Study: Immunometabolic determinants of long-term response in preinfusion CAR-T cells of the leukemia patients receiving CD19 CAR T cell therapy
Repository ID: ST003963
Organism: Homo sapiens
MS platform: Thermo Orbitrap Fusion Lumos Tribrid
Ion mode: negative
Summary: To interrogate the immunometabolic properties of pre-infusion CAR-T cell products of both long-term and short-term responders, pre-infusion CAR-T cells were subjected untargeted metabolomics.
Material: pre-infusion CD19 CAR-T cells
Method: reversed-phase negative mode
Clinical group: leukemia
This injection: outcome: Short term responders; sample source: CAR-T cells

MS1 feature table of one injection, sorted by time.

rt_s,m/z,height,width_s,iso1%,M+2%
97,132.8680,6.0e4,47,-,-
97,124.9915,4.6e4,3,-,-
98,384.0331,1.8e5,3,-,-
98,100.9337,1.1e5,5,-,-
98,201.8039,4.6e4,21,-,-
99,223.9182,2.1e5,9,-,-
99,146.9832,2.0e5,7,-,-
99,201.6842,1.5e5,6,-,-
99,225.9154,8.2e4,10,-,-
99,488.9994,7.6e4,3,-,-
99,217.8832,7.3e4,8,-,-
99,228.9423,7.2e4,8,-,-
99,148.9803,4.8e4,7,-,-
99,169.8997,4.4e4,9,-,-
99,171.9472,2.9e5,9,-,-
99,159.8603,2.8e5,18,-,-
99,201.0399,1.8e5,4,-,-
99,188.9496,1.6e5,9,-,-
99,178.9206,1.1e5,9,-,-
99,239.9130,9.7e4,9,-,-
99,259.8718,9.6e4,9,-,-
99,255.8224,9.5e4,10,-,-
99,208.9832,9.4e4,9,-,-
99,144.9596,8.0e4,9,-,-
99,189.9575,5.1e4,9,-,-
99,350.8748,4.8e4,10,-,-
99,190.9497,4.8e4,9,-,-
100,243.9682,1.7e5,6,-,-
100,187.9781,5.0e4,3,-,-
101,126.9051,1.1e5,5,-,-
101,131.0351,8.2e4,5,-,-
102,174.0410,2.1e5,4,7,-
102,122.0249,9.4e4,9,-,-
103,347.0402,3.1e5,7,9,-
103,123.9466,1.2e5,5,-,-
103,100.9337,1.0e5,3,-,-
105,202.0537,8.7e4,3,-,-
105,127.8704,2.5e5,5,-,-
105,202.4729,7.3e4,2,-,-
106,118.9269,1.5e5,5,-,-
